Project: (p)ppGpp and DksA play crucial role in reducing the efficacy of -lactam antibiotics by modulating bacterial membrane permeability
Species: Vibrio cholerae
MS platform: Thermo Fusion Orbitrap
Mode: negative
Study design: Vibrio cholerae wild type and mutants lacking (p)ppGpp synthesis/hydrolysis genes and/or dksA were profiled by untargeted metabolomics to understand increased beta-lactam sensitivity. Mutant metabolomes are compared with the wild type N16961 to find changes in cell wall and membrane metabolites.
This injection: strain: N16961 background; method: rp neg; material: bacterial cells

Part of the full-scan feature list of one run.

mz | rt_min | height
252.916 | 0.49 | 3.6e4
275.880 | 0.49 | 2.9e4
114.934 | 0.49 | 2.8e4
257.914 | 0.49 | 2.8e4
265.851 | 0.49 | 2.4e4
219.845 | 0.49 | 2.2e4
267.848 | 0.49 | 1.7e4
221.842 | 0.49 | 1.6e4
221.947 | 0.49 | 1.6e4
118.927 | 0.49 | 1.5e4
224.921 | 0.49 | 1.3e4
261.851 | 0.49 | 1.2e4
353.896 | 0.49 | 1.2e4
236.927 | 0.49 | 1.1e4
323.900 | 0.49 | 1.1e4
210.950 | 0.49 | 1.1e4
242.888 | 0.49 | 9.0e3
143.935 | 0.49 | 8.1e3
311.852 | 0.49 | 7.9e3
377.844 | 0.49 | 6.3e3
208.932 | 0.49 | 4.6e3
274.859 | 0.49 | 4.4e3
123.028 | 0.49 | 3.8e3
171.103 | 0.49 | 3.4e3
511.793 | 0.49 | 3.2e3
197.902 | 0.52 | 3.7e4
229.874 | 0.52 | 3.6e4
173.926 | 0.52 | 3.1e4
227.894 | 0.52 | 2.5e4
135.902 | 0.52 | 2.4e4
365.883 | 0.52 | 2.4e4
125.873 | 0.52 | 1.8e4
322.887 | 0.52 | 1.8e4
277.877 | 0.52 | 1.4e4
99.926 | 0.52 | 1.4e4
231.871 | 0.52 | 1.2e4
321.899 | 0.52 | 1.2e4
132.923 | 0.52 | 1.1e4
187.874 | 0.52 | 1.1e4
277.905 | 0.52 | 1.0e4
291.884 | 0.52 | 9.7e3
199.899 | 0.52 | 9.2e3
246.887 | 0.52 | 9.1e3
127.870 | 0.52 | 8.7e3
145.923 | 0.52 | 3.4e3
328.904 | 0.55 | 3.1e4
184.916 | 0.55 | 1.8e4
91.014 | 0.55 | 1.2e4
330.899 | 0.55 | 1.1e4
304.999 | 0.70 | 3.8e4
137.892 | 0.70 | 3.2e4
252.905 | 0.70 | 2.5e4
157.863 | 0.70 | 2.4e4
158.847 | 0.70 | 2.2e4
154.869 | 0.70 | 2.2e4
164.839 | 0.70 | 2.1e4
358.055 | 0.73 | 3.7e4
176.837 | 0.73 | 3.7e4
289.116 | 0.73 | 3.1e4
243.028 | 0.73 | 2.6e4
98.974 | 0.73 | 2.0e4
161.009 | 0.73 | 1.8e4
126.905 | 0.73 | 1.5e4
354.062 | 0.76 | 3.6e4
273.038 | 0.76 | 2.7e4
138.980 | 0.76 | 1.9e4
177.845 | 0.76 | 1.4e4
316.707 | 0.76 | 1.3e4
166.835 | 0.76 | 1.1e4
241.012 | 0.76 | 7.7e3
437.042 | 0.79 | 3.1e4
187.019 | 0.79 | 2.6e4
497.045 | 0.79 | 2.4e4
209.067 | 0.79 | 2.1e4
161.045 | 0.79 | 2.0e4
195.051 | 0.79 | 1.8e4
211.874 | 0.79 | 1.1e4
154.898 | 0.79 | 1.1e4
587.030 | 0.79 | 8.3e3
201.088 | 0.82 | 3.3e4
703.188 | 0.82 | 3.1e4
601.140 | 0.82 | 3.1e4
445.073 | 0.82 | 2.8e4
260.089 | 0.82 | 2.5e4
274.105 | 0.82 | 2.4e4
283.079 | 0.82 | 2.2e4
127.870 | 0.82 | 1.9e4
342.060 | 0.82 | 1.7e4
188.866 | 0.82 | 7.2e3
118.931 | 0.82 | 6.0e3
163.847 | 0.85 | 3.8e4
161.850 | 0.85 | 3.8e4
135.902 | 0.85 | 3.3e4
227.894 | 0.85 | 3.2e4
125.873 | 0.85 | 3.2e4
199.001 | 0.85 | 3.1e4
426.022 | 0.85 | 2.9e4
325.033 | 0.85 | 2.5e4
588.075 | 0.85 | 2.3e4
455.102 | 0.85 | 2.3e4
